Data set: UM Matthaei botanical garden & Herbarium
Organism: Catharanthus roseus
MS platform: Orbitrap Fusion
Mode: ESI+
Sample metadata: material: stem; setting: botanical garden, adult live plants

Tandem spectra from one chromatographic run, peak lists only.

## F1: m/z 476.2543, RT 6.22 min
TALL (above 50% of base peak): m/z 275.1536; 476.2538
MEDIUM (10-50%): m/z 400.2384; 444.2252
SHORT (below 10%): m/z 410.6899

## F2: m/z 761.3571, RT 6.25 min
TALL (above 50% of base peak): m/z 761.3508
MEDIUM (10-50%): m/z 572.4696; 725.3309
SHORT (below 10%): m/z 134.8770; 184.0738; 273.9445; 304.7206; 356.0943; 367.1608; 619.3145

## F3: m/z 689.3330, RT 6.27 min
TALL (above 50% of base peak): m/z 389.2212; 405.2173; 689.3353
MEDIUM (10-50%): m/z 238.0868; 294.1495; 349.1895; 364.2004
SHORT (below 10%): m/z 151.0002; 256.0981; 445.2493

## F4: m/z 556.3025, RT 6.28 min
TALL (above 50% of base peak): m/z 556.3011
MEDIUM (10-50%): m/z 353.1690; 482.2283
SHORT (below 10%): m/z 155.0812; 226.0936; 293.1487; 304.8670; 306.1713; 328.1529; 407.9129

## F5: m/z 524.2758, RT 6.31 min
TALL (above 50% of base peak): m/z 524.2745
MEDIUM (10-50%): m/z 252.0865; 340.1755
SHORT (below 10%): m/z 284.1133; 312.1815; 350.1496; 365.1855; 395.1943; 395.6969; 450.2035

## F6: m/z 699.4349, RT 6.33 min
TALL (above 50% of base peak): m/z 369.1942; 387.2044
MEDIUM (10-50%): m/z 699.4363
SHORT (below 10%): m/z 269.1045; 351.1844; 387.2510; 410.2224; 641.2801; 658.3116

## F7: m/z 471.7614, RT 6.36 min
TALL (above 50% of base peak): m/z 326.6613
MEDIUM (10-50%): m/z 274.1794; 327.1630; 335.1745
SHORT (below 10%): m/z 117.0700; 335.6761

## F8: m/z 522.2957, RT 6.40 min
TALL (above 50% of base peak): m/z 393.2162
MEDIUM (10-50%): m/z 104.1072; 184.0732; 258.1119; 513.7240
SHORT (below 10%): m/z 122.8297; 173.0487; 180.2192; 308.9111; 328.1712

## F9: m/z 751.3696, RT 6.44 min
TALL (above 50% of base peak): m/z 751.3701
MEDIUM (10-50%): m/z 136.1117; 144.0807
SHORT (below 10%): m/z 174.9474; 193.7957; 286.2867; 533.7701; 610.2524

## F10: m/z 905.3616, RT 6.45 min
TALL (above 50% of base peak): m/z 825.4066
MEDIUM (10-50%): m/z 556.2791; 765.3892
SHORT (below 10%): m/z 158.1440; 280.9341; 674.0216

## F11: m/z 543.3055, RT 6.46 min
TALL (above 50% of base peak): m/z 409.2112; 543.3058
MEDIUM (10-50%): m/z 202.1223; 274.1795; 483.2851
SHORT (below 10%): m/z 274.2100; 302.1380; 349.1899; 465.2793; 525.2958

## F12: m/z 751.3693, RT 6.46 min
TALL (above 50% of base peak): m/z 751.3682
MEDIUM (10-50%): m/z 746.2894
SHORT (below 10%): m/z 136.1115; 144.0804; 338.8854; 549.4922; 670.4948; 697.9274; 733.3585

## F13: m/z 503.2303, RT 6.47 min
TALL (above 50% of base peak): m/z 485.2170
MEDIUM (10-50%): m/z 467.2039; 471.2040; 503.2279
SHORT (below 10%): m/z 314.1159; 415.2008; 425.1999; 431.2331; 435.1837; 453.1913

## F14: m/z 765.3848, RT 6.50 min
TALL (above 50% of base peak): m/z 765.3819
MEDIUM (10-50%): m/z 144.0806; 195.0027; 747.3879
SHORT (below 10%): m/z 228.1008; 255.1488; 571.4680; 593.4560; 668.8898; 687.3489

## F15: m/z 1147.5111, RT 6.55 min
TALL (above 50% of base peak): m/z 1147.5100
MEDIUM (10-50%): m/z 851.3627; 883.3835; 915.4191
SHORT (below 10%): m/z 260.1292; 370.8900; 527.2348; 673.8058; 823.3656; 1087.5009

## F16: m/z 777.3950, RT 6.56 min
TALL (above 50% of base peak): m/z 409.2473; 777.3934
MEDIUM (10-50%): m/z 366.2050; 380.2208; 469.2692; 613.3138; 747.4957
SHORT (below 10%): m/z 263.7454; 429.2156; 447.1739

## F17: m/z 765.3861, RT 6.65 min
TALL (above 50% of base peak): m/z 195.0027; 765.3784
MEDIUM (10-50%): m/z 144.0806; 593.4549; 747.3679
SHORT (below 10%): m/z 126.9511; 168.0788; 234.2162; 438.6898; 571.4714

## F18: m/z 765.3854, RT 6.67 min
TALL (above 50% of base peak): m/z 195.0026
MEDIUM (10-50%): m/z 404.1986; 593.4548
SHORT (below 10%): m/z 59.9270; 76.1057; 321.1930; 639.5671; 747.3712; 747.5145

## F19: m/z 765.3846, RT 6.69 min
TALL (above 50% of base peak): m/z 195.0025
MEDIUM (10-50%): m/z 593.4525; 765.3755
SHORT (below 10%): m/z 205.9247; 205.9479; 620.2938

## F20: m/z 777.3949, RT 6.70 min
TALL (above 50% of base peak): m/z 409.2479; 777.3914
MEDIUM (10-50%): m/z 366.2047; 380.2239
SHORT (below 10%): m/z 89.0229; 208.9454; 335.1733; 416.7389; 469.2695

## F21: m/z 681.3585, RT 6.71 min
TALL (above 50% of base peak): m/z 533.2481; 607.2852; 681.3592
MEDIUM (10-50%): m/z 192.0654; 308.1485; 489.2561; 491.1958; 515.2372; 547.2636; 575.2574

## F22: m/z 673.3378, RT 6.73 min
TALL (above 50% of base peak): m/z 251.1537
MEDIUM (10-50%): m/z 170.0962; 335.1737; 337.1900; 673.3377
SHORT (below 10%): m/z 351.1678

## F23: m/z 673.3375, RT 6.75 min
TALL (above 50% of base peak): m/z 251.1535
MEDIUM (10-50%): m/z 170.0954; 335.1749; 337.1900; 673.3364
SHORT (below 10%): m/z 51.0634; 149.8764; 314.1792

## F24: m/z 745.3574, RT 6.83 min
TALL (above 50% of base peak): m/z 745.3589
MEDIUM (10-50%): m/z 573.4781; 670.5388; 713.3307
SHORT (below 10%): m/z 52.0276; 84.9419; 177.1338; 233.1994; 670.4351; 734.3004

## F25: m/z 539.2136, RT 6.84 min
TALL (above 50% of base peak): m/z 539.2122
MEDIUM (10-50%): m/z 307.1498; 445.2107
SHORT (below 10%): m/z 101.0057; 138.0827; 175.9107; 239.2354; 249.1366; 377.1931; 447.1882

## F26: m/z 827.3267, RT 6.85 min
TALL (above 50% of base peak): m/z 375.1694; 435.1907
MEDIUM (10-50%): m/z 393.1432; 434.1810; 765.3271
SHORT (below 10%): m/z 433.1755; 435.2477; 466.1717; 749.2952; 809.3182

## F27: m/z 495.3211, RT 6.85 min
TALL (above 50% of base peak): m/z 94.0654; 421.2485; 495.3205
MEDIUM (10-50%): m/z 122.0600; 164.1067; 258.1482; 351.2062; 377.2212; 393.1795; 477.3083

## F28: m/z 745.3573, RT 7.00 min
TALL (above 50% of base peak): m/z 745.3593
MEDIUM (10-50%): m/z 258.1121; 573.4802; 713.3301
SHORT (below 10%): m/z 72.9557; 86.1193; 226.0854; 327.7802; 335.1393; 452.2239

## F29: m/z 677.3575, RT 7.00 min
TALL (above 50% of base peak): m/z 677.3589
MEDIUM (10-50%): m/z 320.1636; 396.7053
SHORT (below 10%): m/z 308.1622; 320.2007; 366.6950; 367.1976; 370.2010; 396.2039; 397.2076

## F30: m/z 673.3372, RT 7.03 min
TALL (above 50% of base peak): m/z 253.1330
MEDIUM (10-50%): m/z 390.1709; 407.1965; 624.2849
SHORT (below 10%): m/z 251.1182; 253.1592; 471.2009; 575.5042; 641.3106; 673.3410

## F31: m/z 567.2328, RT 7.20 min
TALL (above 50% of base peak): m/z 567.2314
MEDIUM (10-50%): m/z 166.0861; 321.1590; 339.1732
SHORT (below 10%): m/z 139.0749; 158.0960; 214.1914; 220.1324; 393.2159; 512.6558

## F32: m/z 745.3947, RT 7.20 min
TALL (above 50% of base peak): m/z 251.1173; 745.3936
MEDIUM (10-50%): m/z 269.1287; 293.1284; 353.1487; 573.4803; 622.2695; 639.2946; 654.2950; 671.3184

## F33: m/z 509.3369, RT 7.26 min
TALL (above 50% of base peak): m/z 509.3361
MEDIUM (10-50%): m/z 197.1072; 392.2215; 409.2462; 435.2639; 463.2198; 493.2344
SHORT (below 10%): m/z 361.1906; 463.7237; 493.7345

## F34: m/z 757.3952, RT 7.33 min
TALL (above 50% of base peak): m/z 757.3943
MEDIUM (10-50%): m/z 184.0732; 349.1920
SHORT (below 10%): m/z 185.0759; 549.4656; 585.4531; 614.2440; 670.4874; 683.3187; 746.1375

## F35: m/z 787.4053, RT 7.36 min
TALL (above 50% of base peak): m/z 184.0730
MEDIUM (10-50%): m/z 185.0764; 787.4050
SHORT (below 10%): m/z 670.4733; 713.3356

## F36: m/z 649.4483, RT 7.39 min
TALL (above 50% of base peak): m/z 177.0880; 223.1297; 253.1401
MEDIUM (10-50%): m/z 193.1193; 207.0985; 299.1822
SHORT (below 10%): m/z 131.1066; 269.1709; 283.1494; 369.2246

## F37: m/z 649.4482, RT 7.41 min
TALL (above 50% of base peak): m/z 177.0880; 223.1298; 253.1402
MEDIUM (10-50%): m/z 193.1193; 207.0985
SHORT (below 10%): m/z 131.1065; 269.1709; 283.1499; 299.1821; 369.2233

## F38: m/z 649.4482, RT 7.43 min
TALL (above 50% of base peak): m/z 177.0880; 223.1297; 253.1401
MEDIUM (10-50%): m/z 193.1193; 207.0985
SHORT (below 10%): m/z 131.1064; 269.1713; 283.1507; 299.1816; 369.2237

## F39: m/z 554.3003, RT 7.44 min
TALL (above 50% of base peak): m/z 363.2059
MEDIUM (10-50%): m/z 228.1014; 256.1326; 309.1592
SHORT (below 10%): m/z 335.1747

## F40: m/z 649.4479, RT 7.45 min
TALL (above 50% of base peak): m/z 177.0880; 207.0985; 223.1297; 253.1401
MEDIUM (10-50%): m/z 193.1193
SHORT (below 10%): m/z 131.1066; 269.1715; 283.1507; 299.1822; 369.2238

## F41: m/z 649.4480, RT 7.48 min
TALL (above 50% of base peak): m/z 177.0879; 207.0984; 223.1296; 253.1401
MEDIUM (10-50%): m/z 193.1192
SHORT (below 10%): m/z 131.1067; 269.1715; 283.1504; 299.1822; 369.2234

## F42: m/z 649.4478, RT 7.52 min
TALL (above 50% of base peak): m/z 177.0879; 207.0985; 223.1297; 253.1401
MEDIUM (10-50%): m/z 193.1192
SHORT (below 10%): m/z 59.0498; 131.1065; 269.1715; 299.1823; 369.2239

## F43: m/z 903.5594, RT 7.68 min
TALL (above 50% of base peak): m/z 625.2629
MEDIUM (10-50%): m/z 537.2480; 538.2568; 547.2267; 565.2441; 606.2435; 607.2531; 624.2537; 885.5450; 903.5580

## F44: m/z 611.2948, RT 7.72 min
TALL (above 50% of base peak): m/z 166.0860; 339.1697
MEDIUM (10-50%): m/z 169.0491; 199.0597; 220.1326; 255.1221; 307.1435; 321.1591; 537.2219; 611.2952

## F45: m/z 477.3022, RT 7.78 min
TALL (above 50% of base peak): m/z 177.0880; 207.0985
MEDIUM (10-50%): m/z 253.1402; 283.1507; 329.1925
SHORT (below 10%): m/z 223.1300

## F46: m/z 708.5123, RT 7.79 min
TALL (above 50% of base peak): m/z 495.2647; 551.3274; 607.3898; 663.4523
MEDIUM (10-50%): m/z 439.2015

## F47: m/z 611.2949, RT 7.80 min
TALL (above 50% of base peak): m/z 339.1696; 611.2952
MEDIUM (10-50%): m/z 125.0596; 143.0700; 155.0700; 166.0859; 220.1328; 321.1594
SHORT (below 10%): m/z 137.0594; 537.2228

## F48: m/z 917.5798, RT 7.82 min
TALL (above 50% of base peak): m/z 551.2658; 579.2623; 639.2759; 917.5729
MEDIUM (10-50%): m/z 503.2436; 552.2776; 565.2437; 607.2540; 621.2330; 885.5493

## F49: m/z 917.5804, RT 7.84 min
TALL (above 50% of base peak): m/z 551.2661; 579.2618; 639.2772; 917.5730
MEDIUM (10-50%): m/z 503.2424; 552.2770; 565.2438; 607.2549; 621.2388; 885.5495

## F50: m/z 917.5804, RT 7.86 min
TALL (above 50% of base peak): m/z 551.2661; 579.2620; 639.2770; 917.5725
MEDIUM (10-50%): m/z 503.2423; 552.2781; 565.2431; 607.2543; 621.2394; 885.5497

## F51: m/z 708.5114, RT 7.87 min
TALL (above 50% of base peak): m/z 495.2647; 551.3273; 607.3898; 663.4521
MEDIUM (10-50%): m/z 439.2026

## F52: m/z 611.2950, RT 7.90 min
TALL (above 50% of base peak): m/z 339.1697
MEDIUM (10-50%): m/z 143.0701; 155.0700; 166.0859; 169.0492; 199.0597; 217.0703; 220.1326; 611.2951
SHORT (below 10%): m/z 125.0597

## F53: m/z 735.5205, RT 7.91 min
TALL (above 50% of base peak): m/z 177.0880; 193.1193; 223.1297
MEDIUM (10-50%): m/z 207.0986; 253.1401; 269.1714
SHORT (below 10%): m/z 59.0498; 131.1066; 184.0730; 239.1607

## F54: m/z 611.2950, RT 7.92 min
TALL (above 50% of base peak): m/z 339.1698
MEDIUM (10-50%): m/z 143.0700; 155.0701; 166.0860; 169.0493; 199.0598; 217.0704; 220.1328; 611.2950
SHORT (below 10%): m/z 307.1437

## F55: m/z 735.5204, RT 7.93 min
TALL (above 50% of base peak): m/z 177.0880; 193.1193; 223.1297
MEDIUM (10-50%): m/z 207.0986; 253.1402; 269.1714
SHORT (below 10%): m/z 59.0498; 131.1066; 184.0730; 239.1608

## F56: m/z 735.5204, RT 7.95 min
TALL (above 50% of base peak): m/z 177.0880; 193.1193; 223.1297
MEDIUM (10-50%): m/z 207.0985; 253.1401; 269.1713
SHORT (below 10%): m/z 59.0498; 131.1065; 184.0729; 239.1608

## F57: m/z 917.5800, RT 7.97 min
TALL (above 50% of base peak): m/z 551.2657; 579.2612; 639.2787; 917.5717
MEDIUM (10-50%): m/z 503.2426; 552.2761; 565.2438; 606.2469; 607.2545; 885.5511

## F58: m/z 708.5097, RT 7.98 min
TALL (above 50% of base peak): m/z 495.2649; 551.3272; 607.3898; 663.4521
MEDIUM (10-50%): m/z 439.2024

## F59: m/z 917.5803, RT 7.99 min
TALL (above 50% of base peak): m/z 551.2657; 579.2613; 639.2792; 917.5733
MEDIUM (10-50%): m/z 503.2437; 552.2764; 565.2430; 606.2458; 607.2541; 885.5501

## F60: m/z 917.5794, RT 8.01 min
TALL (above 50% of base peak): m/z 551.2659; 579.2610; 639.2792
MEDIUM (10-50%): m/z 503.2434; 552.2759; 565.2438; 607.2542; 621.2483; 885.5505; 917.5727
